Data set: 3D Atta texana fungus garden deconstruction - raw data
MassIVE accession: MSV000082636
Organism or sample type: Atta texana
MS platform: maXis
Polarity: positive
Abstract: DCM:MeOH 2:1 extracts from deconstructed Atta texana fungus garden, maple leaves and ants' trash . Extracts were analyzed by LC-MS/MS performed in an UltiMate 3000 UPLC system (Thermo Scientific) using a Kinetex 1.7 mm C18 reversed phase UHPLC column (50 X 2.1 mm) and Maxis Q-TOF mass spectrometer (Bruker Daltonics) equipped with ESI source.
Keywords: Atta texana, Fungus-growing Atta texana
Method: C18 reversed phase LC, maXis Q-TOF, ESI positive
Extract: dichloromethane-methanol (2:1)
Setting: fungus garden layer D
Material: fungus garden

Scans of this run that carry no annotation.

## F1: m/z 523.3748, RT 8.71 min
MZ,Abund
107.0863,274
123.1176,404
135.1175,348
147.1169,348
165.0564,310
175.1481,268
181.0500,299
189.1655,262
260.0571,461
445.3377,222
468.3231,203
479.3439,244
480.3590,223
483.3417,425
484.3487,334
505.3650,10000
506.3704,3315
507.3766,526
521.3608,1576
523.3754,4114

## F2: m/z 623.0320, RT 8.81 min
MZ,Abund
168.0033,420
248.9780,478
269.9392,496
287.9468,733
289.9414,778
291.9385,534
309.9507,419
331.9525,1362
351.9594,654
393.9698,2300
395.9673,462
413.9760,1921
415.9715,1514
455.9872,2137
457.9847,655
475.9919,2537
477.9900,3363
478.9892,479
540.0061,10000
541.0086,830
558.0165,4285
623.0323,10000

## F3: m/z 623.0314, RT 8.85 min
MZ,Abund
189.1640,1434
217.1598,749
235.1698,695
289.9444,878
331.9542,1551
333.9472,561
351.9618,988
353.9531,559
373.9665,559
393.9694,2946
395.9670,725
407.3300,569
413.9777,1669
415.9726,1508
455.9870,2647
457.9846,782
475.9936,2415
477.9892,4302
540.0056,10000
541.0074,1336
558.0168,3409
623.0304,9496

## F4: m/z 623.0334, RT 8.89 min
MZ,Abund
165.0909,1117
219.1383,427
329.9560,634
331.9533,1209
351.9588,883
353.9548,533
373.9659,629
393.9719,2567
413.9753,1519
415.9707,1401
429.3714,1633
430.3741,623
455.9873,2422
457.9850,834
475.9938,1956
477.9897,4290
478.9835,576
540.0060,10000
541.0089,1213
558.0178,3000
559.0256,502
623.0323,9262

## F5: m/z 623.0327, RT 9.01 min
MZ,Abund
165.0900,792
178.0856,821
181.1224,511
287.9514,451
289.9436,767
290.9264,479
291.9397,573
331.9569,1261
351.9593,854
373.9666,539
393.9706,2258
395.9661,511
413.9753,967
415.9719,1253
455.9883,2043
457.9838,505
475.9923,2385
477.9886,3843
540.0058,10000
541.0099,1062
558.0168,3292
623.0324,9515

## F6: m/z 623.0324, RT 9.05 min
MZ,Abund
204.9758,518
274.9347,428
289.9434,614
291.9387,487
329.9608,428
331.9534,1501
351.9613,765
352.9443,391
353.9547,433
373.9659,750
393.9714,1962
413.9776,1283
415.9752,1251
455.9883,2441
457.9800,623
475.9941,2251
477.9901,4451
478.9908,427
540.0063,10000
541.0081,1272
558.0174,3328
623.0327,8231

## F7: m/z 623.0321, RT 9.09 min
MZ,Abund
125.9918,426
287.9484,447
289.9442,731
290.9274,428
291.9378,508
331.9561,639
333.9508,695
351.9599,789
373.9643,531
393.9720,2012
395.9630,496
413.9789,1993
415.9716,1618
455.9878,1820
457.9812,631
475.9927,1771
477.9893,3852
540.0065,9364
541.0092,1157
558.0205,2667
559.0208,433
623.0323,10000

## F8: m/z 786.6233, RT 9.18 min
MZ,Abund
137.0590,505
165.0912,10000
166.0947,1029
184.0730,1481
199.1116,543
203.1067,566
205.1231,668
217.1241,440
249.1841,529
277.1801,3633
278.1846,584
295.1888,1107
427.3565,1080
428.3606,439
429.3747,1033
430.3758,444
687.5356,965
688.5358,455
705.5447,3958
706.5468,1533
707.5503,507
723.5524,594

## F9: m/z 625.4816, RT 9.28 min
MZ,Abund
111.0430,259
163.1124,265
181.1214,912
231.1002,252
301.1801,861
331.9554,247
351.9578,282
393.9707,368
413.9785,323
415.9733,273
437.3411,9585
438.3448,2622
439.3459,605
455.9933,294
475.9933,598
477.9873,603
479.0013,251
540.0070,1694
541.0064,374
558.0162,660
622.0283,10000
623.0331,3330

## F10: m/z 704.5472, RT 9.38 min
MZ,Abund
107.0816,2339
121.1033,3738
145.1020,2136
159.1144,2430
181.1223,10000
182.1211,4495
189.1664,2302
191.1059,2100
191.1782,2302
192.1118,2100
223.1316,2412
229.1971,2063
235.1680,2542
243.1389,2191
333.2059,2394
335.1875,2505
401.3398,2045
404.3536,2173
645.3787,9243
646.3823,4900
701.5454,4199
702.5299,2688

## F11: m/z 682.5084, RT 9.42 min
MZ,Abund
125.0623,686
181.1216,800
193.0494,2081
195.0665,2211
207.0656,1881
208.0674,699
233.0847,1343
234.0891,826
235.0980,2515
236.0984,683
257.1168,804
261.1107,1031
275.1227,868
282.2809,960
285.1488,952
411.3611,7109
412.3636,1436
423.3607,834
439.3223,1390
453.3508,675
457.3333,10000
458.3360,2817

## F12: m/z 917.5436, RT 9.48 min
MZ,Abund
519.2420,3318
520.2445,6523
533.2554,4846
548.2858,3088
549.2775,2231
551.2646,6084
552.2678,3506
591.2581,4392
592.2678,7046
593.2731,10000
594.2714,2520
595.2618,2015
605.2324,3591
606.2421,2045
607.2512,2311
623.2443,2152
639.2803,2412
759.4100,2239
786.4656,2030
884.5419,2146
901.5479,4016
917.5388,7056

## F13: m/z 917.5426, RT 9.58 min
MZ,Abund
520.2457,2683
531.2418,2063
533.2537,1683
551.2628,4451
552.2775,2218
591.2640,10000
592.2569,4302
593.2736,7388
594.2831,2612
607.2605,1564
608.2612,2373
609.2739,6255
610.2668,1648
623.2091,1719
623.2474,2549
641.2654,2832
705.3306,5288
759.4142,1683
899.5301,2169
900.5378,1719
901.5290,3015
917.5536,4233

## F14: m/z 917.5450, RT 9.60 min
MZ,Abund
520.2476,4438
521.2542,1780
533.2546,3210
548.2700,3108
551.2632,4514
552.2719,2539
591.2638,3467
592.2689,4114
593.2763,8765
594.2789,2896
606.2846,1814
607.2508,2096
608.2575,2172
609.2715,2019
623.2491,4011
639.2776,3306
745.3623,10000
746.3629,4846
747.3748,2028
899.5305,2002
901.5425,5146
917.5374,8916

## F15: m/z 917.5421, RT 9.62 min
MZ,Abund
520.2457,2861
551.2667,3362
552.2592,1283
575.2693,1669
591.2622,1851
592.2737,1428
593.2740,3774
594.2804,1392
606.2850,1705
607.2612,1632
623.2511,2576
639.2822,2676
646.3138,2039
702.3409,1210
744.3440,1251
745.3647,10000
746.3615,5029
747.3549,1600
884.5308,1345
901.5547,2705
902.5516,1403
917.5459,5830

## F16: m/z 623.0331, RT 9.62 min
MZ,Abund
125.9926,837
204.9802,572
211.0964,773
269.9351,737
289.9427,1240
290.9295,865
311.9538,636
331.9518,1558
333.9565,660
353.9569,1143
373.9650,1445
393.9705,2093
413.9783,1433
415.9706,1590
455.9909,2261
475.9969,3118
477.9901,3562
540.0074,10000
541.0013,829
558.0146,3743
621.4543,1103
623.0320,8324

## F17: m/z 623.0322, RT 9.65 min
MZ,Abund
211.0941,900
268.9902,675
269.9394,604
289.9431,544
291.9352,503
310.9436,477
331.9520,1011
351.9579,762
373.9600,668
393.9682,2568
413.9768,1309
415.9747,890
455.9877,2051
457.9935,762
475.9945,1769
477.9883,3030
478.9948,849
540.0065,7783
541.0090,802
558.0173,2776
621.4484,544
623.0277,10000

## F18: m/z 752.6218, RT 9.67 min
MZ,Abund
165.0891,275
267.1921,382
423.3602,1414
424.3698,653
437.3408,10000
438.3441,3127
439.3461,504
750.5569,232

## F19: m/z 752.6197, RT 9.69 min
MZ,Abund
97.1010,237
137.1362,233
143.1006,204
245.1962,249
249.1908,265
253.1242,218
267.1951,296
291.1953,350
299.1924,219
312.2263,211
423.3608,1729
424.3661,458
437.3402,10000
438.3461,2615
439.3473,726
671.5512,205
691.5644,211
731.5698,463
733.5645,219
749.5724,409
750.5825,270
750.6245,273

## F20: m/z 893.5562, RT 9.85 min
MZ,Abund
539.2414,10000
540.2418,3877
541.2491,533
583.2439,233
615.2540,1686
616.2626,547
893.5491,1219

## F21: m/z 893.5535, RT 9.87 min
MZ,Abund
539.2400,10000
540.2442,3442
541.2482,572
583.2330,320
614.2534,405
615.2577,1390
616.2570,552
893.5513,1371

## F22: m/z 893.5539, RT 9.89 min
MZ,Abund
538.2359,252
539.2410,10000
540.2441,3010
541.2451,573
583.2287,261
614.2507,312
615.2543,1462
616.2552,589
893.5545,1113

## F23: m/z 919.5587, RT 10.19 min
MZ,Abund
591.2612,1644
592.2601,775
593.2716,1633
594.2770,642
608.2602,1600
609.2714,1135
610.2708,617
613.2814,698
621.2322,2605
622.2371,981
635.2843,1027
639.2407,1166
673.3025,2988
674.3038,1212
691.3116,10000
692.3145,3250
693.3177,779
901.5457,2017
902.5449,1373
903.5601,2666
904.5652,891
919.5605,3044

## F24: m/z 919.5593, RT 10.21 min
MZ,Abund
535.2302,1166
591.2595,2520
593.2731,4866
594.2850,1243
608.2598,3406
609.2667,1522
623.2435,1084
625.2244,1282
625.2596,1230
635.2840,1948
673.3080,3867
674.3115,1514
679.3009,1553
691.3087,10000
692.3135,4702
843.5408,1157
901.5474,3298
902.5612,1350
903.5617,3230
904.5617,2000
917.5479,1011
919.5521,5073

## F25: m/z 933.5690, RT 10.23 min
MZ,Abund
133.1014,652
191.1417,652
412.1632,1615
413.1811,811
444.1918,2539
445.1988,940
519.2338,834
563.2271,4131
564.2316,1509
591.2267,3335
592.2307,1039
593.2427,682
593.2831,637
609.2811,584
623.2499,10000
624.2523,3699
625.2609,1008
635.2810,2047
636.2864,834
655.2811,6680
656.2769,3230
657.2870,773

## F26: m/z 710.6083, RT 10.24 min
MZ,Abund
123.0797,432
175.1457,610
191.1752,550
243.1730,600
411.3805,435
423.3622,8301
424.3670,4165
439.2028,1791
453.3324,509
495.2671,10000
496.2636,3362
497.2716,421
551.3245,8862
552.3292,4702
553.3345,951
607.3890,9058
608.3902,2971
609.4173,475
663.4517,5132
664.4541,2793
665.4589,1224
708.5090,749

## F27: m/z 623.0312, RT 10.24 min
MZ,Abund
103.9911,1600
109.1028,1258
121.0362,1392
125.9868,1274
248.0008,1392
249.1825,1288
289.9411,1762
331.9587,1585
351.9550,2296
393.9676,3082
413.9751,4385
415.9699,3466
435.0015,1303
455.9858,3438
475.9964,4620
477.9925,3228
538.0132,1258
540.0085,8000
541.0096,1541
558.0238,5260
621.4739,3171
623.0352,10000

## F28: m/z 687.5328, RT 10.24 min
MZ,Abund
165.0853,342
191.1817,288
199.1461,283
203.1756,495
219.1758,301
233.1873,283
245.1492,297
264.1646,427
265.1754,4126
266.1808,1265
315.2350,338
393.3083,288
421.3442,517
423.1810,328
445.3444,301
481.4367,301
528.4545,306
541.4586,315
625.5067,481
685.4366,10000
685.5377,342
687.5327,5508

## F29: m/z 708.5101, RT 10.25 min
MZ,Abund
383.1388,221
423.3599,768
439.2029,1750
440.2065,471
495.2648,10000
496.2693,2710
497.2721,495
551.3273,8750
552.3299,3303
553.3386,599
607.3898,6558
608.3935,2522
609.3954,432
663.4526,3801
664.4549,1573
665.4579,398

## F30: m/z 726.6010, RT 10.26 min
MZ,Abund
339.2691,782
383.3277,441
393.3119,402
407.3282,996
408.3386,385
411.3289,889
412.3280,385
435.3245,1427
436.3312,734
437.3373,350
453.3354,2150
454.3364,419
471.3487,2053
472.3528,389
495.2674,307
496.2654,327
551.3330,471
608.3953,296
681.5531,323
685.4342,10000
686.4385,4353
687.4465,944

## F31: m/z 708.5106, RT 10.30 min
MZ,Abund
383.1393,303
439.2027,2249
440.2066,409
495.2654,10000
496.2685,3035
497.2713,556
551.3280,8750
552.3315,2979
553.3348,589
607.3904,6499
608.3937,2505
609.3984,608
663.4532,3716
664.4577,1621
665.4614,455

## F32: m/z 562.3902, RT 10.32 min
MZ,Abund
117.0917,331
135.0807,369
187.1033,369
193.1617,369
194.0869,374
244.0972,456
254.0833,451
255.0889,374
269.2549,358
280.1007,380
282.1226,418
284.0833,765
296.0907,9805
297.0916,1178
298.0966,885
310.1027,613
338.1375,364
528.3651,489
540.3958,309
559.5251,706
560.4257,348
562.3858,10000

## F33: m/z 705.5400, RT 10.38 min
MZ,Abund
171.1178,654
185.1365,588
189.1740,654
217.1474,632
222.1871,545
243.2100,595
265.1758,10000
266.1908,530
394.3809,588
411.3619,697
418.2612,574
495.2618,2803
551.3289,1539
552.3187,741
552.3541,661
607.3899,2542
610.5225,668
663.4588,762
687.5267,2411
688.5362,900
703.5228,973
705.5385,1198

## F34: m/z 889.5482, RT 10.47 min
MZ,Abund
165.0862,647
533.2547,2119
535.2390,640
536.2468,593
539.2443,5684
540.2528,1148
551.2270,5962
552.2330,2041
592.2595,2080
593.2732,10000
594.2815,3259
609.2719,909
610.2397,4668
611.2490,9150
612.2480,2881
613.2660,1025
615.2452,1833
858.5370,632
868.5319,693
869.5603,840
887.5599,1479
889.5438,6758

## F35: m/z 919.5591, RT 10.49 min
MZ,Abund
477.2628,1366
491.2478,1750
506.2661,2361
507.2697,1627
518.2343,1469
535.2704,1586
537.2567,1633
563.2621,1667
578.2878,5469
579.2949,3020
591.2543,3391
604.2706,1908
609.2694,2554
622.2751,5859
623.2861,1908
635.2881,1586
641.2974,1771
901.5430,3940
902.5512,2230
903.5461,1434
917.5432,4695
919.5546,10000

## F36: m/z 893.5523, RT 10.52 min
MZ,Abund
149.1308,281
159.1142,251
163.1476,264
171.1135,226
539.2418,10000
540.2441,3132
541.2466,435
583.2349,673
584.2307,239
594.2681,203
610.2845,241
611.2729,281
612.2584,236
615.2549,3701
616.2626,1479
812.5363,208
871.5504,341
872.5280,246
873.0470,201
889.5452,450
890.5506,552
893.5522,2771

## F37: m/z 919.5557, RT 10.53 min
MZ,Abund
477.2643,2360
491.2400,1235
506.2650,2817
518.2299,1396
535.2520,1332
536.2385,2094
537.2451,1343
563.2638,2878
564.2727,1252
578.2885,6685
579.2869,2300
591.2586,2003
604.2709,1923
622.2747,4795
623.2795,2479
639.2802,1418
640.2888,1359
641.2928,1619
901.5491,3013
902.5579,3174
903.5541,1302
919.5558,10000

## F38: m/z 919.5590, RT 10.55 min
MZ,Abund
477.2604,1926
491.2426,1233
503.2406,1681
506.2714,1558
536.2414,1887
563.2659,2825
564.2684,1373
578.2900,3230
579.2751,1703
580.2657,1154
591.2504,2028
592.2593,1071
607.2516,1562
622.2742,3665
639.2864,3511
640.2865,1663
641.2905,1672
651.2917,1136
901.5422,2303
902.5541,2869
917.5797,3066
919.5627,10000

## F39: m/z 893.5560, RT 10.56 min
MZ,Abund
123.1175,264
304.1375,276
535.2560,245
539.2423,10000
540.2416,2354
541.2460,503
550.2529,230
577.2579,242
583.2266,748
593.2678,217
594.2805,227
595.2731,388
611.2897,370
612.2433,264
615.2581,4102
616.2568,882
617.2666,304
889.5912,370
890.5616,400
891.5643,341
891.6089,267
893.5615,1915

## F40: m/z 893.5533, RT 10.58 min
MZ,Abund
469.2318,809
534.2581,1533
535.2585,2053
539.2411,10000
540.2371,2861
541.2578,1193
551.2814,1073
566.2449,767
593.2719,2563
594.2750,3433
595.2855,2693
611.2753,656
612.2879,911
615.2604,3416
616.2478,1448
872.5466,767
888.5745,1346
888.6202,656
889.5811,4319
890.5724,4360
891.6888,732
893.5640,2249

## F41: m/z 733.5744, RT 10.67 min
MZ,Abund
185.1334,683
190.1670,675
199.1511,728
265.1773,645
291.1951,1912
293.2123,1070
322.2019,721
337.2419,645
445.3390,2678
446.3581,842
461.3351,804
463.3531,1305
479.3541,797
489.3577,652
517.3638,652
617.4579,736
645.5045,1002
713.5463,842
715.5602,3323
716.5609,1002
731.5585,1183
733.5734,10000

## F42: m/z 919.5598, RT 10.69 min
MZ,Abund
476.2599,714
503.2456,1552
531.2400,1147
559.2324,1414
565.2505,876
579.2608,1794
580.2650,721
591.2603,10000
592.2690,4092
607.2504,2230
608.2484,735
639.2787,2690
640.2875,1372
659.2825,1322
677.2962,4004
678.2994,1425
885.5558,1696
886.5541,1133
887.5530,844
917.5433,760
917.5864,1189
919.5583,4277

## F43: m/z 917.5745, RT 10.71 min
MZ,Abund
476.2521,1262
503.2470,3738
521.2487,2524
531.2448,1320
552.2823,1262
565.2474,2734
579.2592,4846
580.2584,3079
591.2648,4131
606.2420,2380
606.2853,1338
607.2631,5571
608.2471,3394
639.2265,1415
639.2843,5679
640.2869,2686
677.2964,3145
832.5397,2056
885.5427,4685
886.5527,4072
901.5475,1779
917.5757,10000

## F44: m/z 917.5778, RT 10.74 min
MZ,Abund
119.0889,1519
503.2421,1974
504.2422,1318
521.2473,2419
552.2794,2078
553.2813,1281
565.2418,2372
579.2614,6548
580.2658,4622
581.2552,1215
591.2618,1897
606.2511,2286
607.2564,7554
608.2726,1479
609.2577,1793
639.2777,10000
640.2902,3093
839.5249,1708
885.5444,6128
886.5451,3179
901.5491,2059
917.5769,7656

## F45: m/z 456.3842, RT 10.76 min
MZ,Abund
190.0851,4980
191.0942,597
234.1980,605
431.2280,605
456.3853,10000

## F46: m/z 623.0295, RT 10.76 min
MZ,Abund
125.9950,1013
209.1172,1240
217.1984,1115
265.9470,888
293.2930,853
308.9354,865
309.9456,1047
350.9700,888
351.9568,1935
371.9689,865
393.9699,2912
413.9781,1456
414.9778,1126
415.9716,2879
455.9868,2595
475.9870,2458
477.9893,4960
479.9936,853
540.0069,10000
541.0044,956
558.0186,3630
621.3978,1639

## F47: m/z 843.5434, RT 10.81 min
MZ,Abund
110.0548,533
111.0452,729
151.1159,1004
188.1552,674
191.1804,674
249.1434,518
359.3641,541
395.3779,604
423.3552,627
437.4082,792
461.3676,588
493.2762,573
503.2454,6084
504.2440,3711
505.2502,627
521.2537,2015
522.2476,760
565.2455,10000
566.2516,2996
567.2495,776
826.6321,753
843.5370,784

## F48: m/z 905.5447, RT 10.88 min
MZ,Abund
505.2212,2683
539.2332,1578
540.2372,4478
541.2324,1395
567.2187,2159
568.2193,1489
575.2607,2559
576.2667,1785
583.2679,1351
591.2596,1661
592.2549,1543
607.2527,5420
608.2562,2573
609.2455,2461
625.2652,2268
627.2488,10000
628.2487,3560
661.3040,3855
662.3026,2086
887.5355,1593
903.5663,1987
905.5551,2338

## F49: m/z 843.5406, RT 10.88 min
MZ,Abund
491.2350,206
503.2447,4321
504.2518,2037
505.2498,608
521.2568,982
522.2664,530
547.2136,225
564.2334,444
565.2449,10000
566.2469,3674
567.2505,704
841.6365,268

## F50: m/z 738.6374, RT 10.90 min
MZ,Abund
135.1177,382
139.1124,382
153.0908,230
177.1625,217
189.1609,236
191.1816,309
192.1103,251
203.1742,225
214.1614,320
217.1990,382
218.1572,241
219.1857,262
233.1896,238
269.2228,283
271.2245,1055
405.3491,571
423.3625,10000
424.3645,3745
425.3630,435
425.3867,395
736.5640,270
736.6275,236

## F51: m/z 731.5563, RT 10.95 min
MZ,Abund
145.1055,232
165.1044,268
169.0938,217
173.1309,312
181.1204,357
185.1317,202
189.1245,345
189.1616,384
199.1530,196
205.1231,232
217.1912,307
233.1874,232
251.1677,241
293.2168,482
371.2836,199
395.2509,214
431.3190,357
475.3153,2369
590.3693,226
661.5327,309
673.5235,208
731.5565,10000

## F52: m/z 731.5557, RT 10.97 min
MZ,Abund
109.1019,428
151.0730,207
155.1060,313
217.2021,257
248.1739,201
293.2080,207
362.2556,196
403.2504,218
411.3257,237
425.3985,221
431.3197,215
445.3750,193
475.3152,1567
476.3230,696
477.3441,383
633.5598,210
689.5530,313
715.5677,338
729.3676,204
729.4044,224
729.5432,279
731.5568,10000

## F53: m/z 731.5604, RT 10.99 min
MZ,Abund
133.1118,443
135.0110,429
163.1521,677
177.1611,644
179.1336,521
192.0661,455
203.1351,468
205.1207,443
251.1859,416
271.2351,508
293.2075,3689
294.2046,416
323.2065,410
431.3324,677
475.3102,1327
476.3209,631
477.3254,1086
667.5967,540
714.5530,436
715.5696,983
716.5696,983
731.5573,10000

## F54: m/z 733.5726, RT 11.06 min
MZ,Abund
109.1021,448
257.1533,315
293.2103,10000
294.2092,1311
461.3581,223
463.3678,203
477.3448,339
701.5314,295
715.5640,3062
716.5667,1174
717.5720,462
730.5760,215
731.5708,498
733.5696,1730

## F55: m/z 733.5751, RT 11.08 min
MZ,Abund
163.1508,459
187.1560,526
205.1895,1172
233.1138,446
238.1161,446
257.2217,539
293.2083,10000
294.2103,3501
356.2617,632
399.2827,566
445.3377,593
447.3624,599
451.3535,433
477.3345,626
508.3877,526
513.4022,426
633.4805,906
715.5571,5605
716.5649,2690
717.5754,1538
731.5241,726
731.5668,1658

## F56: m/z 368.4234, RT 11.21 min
MZ,Abund
158.0647,670
173.0984,778
175.1168,579
368.4252,10000

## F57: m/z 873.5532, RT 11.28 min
MZ,Abund
209.1616,283
259.2253,205
303.2940,205
425.2979,202
496.3358,208
503.2328,268
535.2322,6626
536.1774,217
536.2375,2000
567.2426,220
593.2702,378
594.2501,1741
595.2548,10000
596.2557,3218
597.2639,771
827.5350,227
873.5472,5635

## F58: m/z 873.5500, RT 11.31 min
MZ,Abund
535.2339,5601
536.2335,1552
537.2340,265
593.2724,325
594.2450,2087
595.2534,10000
596.2548,2996
597.2619,485
873.5532,4668

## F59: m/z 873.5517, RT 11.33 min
MZ,Abund
535.2310,7119
536.2346,2194
537.2331,269
563.2258,236
567.2624,440
592.2828,287
593.2739,377
594.2468,2050
595.2537,10000
596.2595,3350
597.2559,897
598.2489,214
873.5494,5269

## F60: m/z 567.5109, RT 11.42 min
MZ,Abund
177.1646,427
233.1862,365
281.3004,861
282.2807,9668
283.2834,1998
298.1914,414
299.3073,2957
309.3300,627
310.3105,10000
311.3199,2549
312.3189,386
327.3382,1696
328.3470,600
377.2334,441
413.2222,421
564.5991,800
565.5687,469
565.6171,510
567.5107,4590
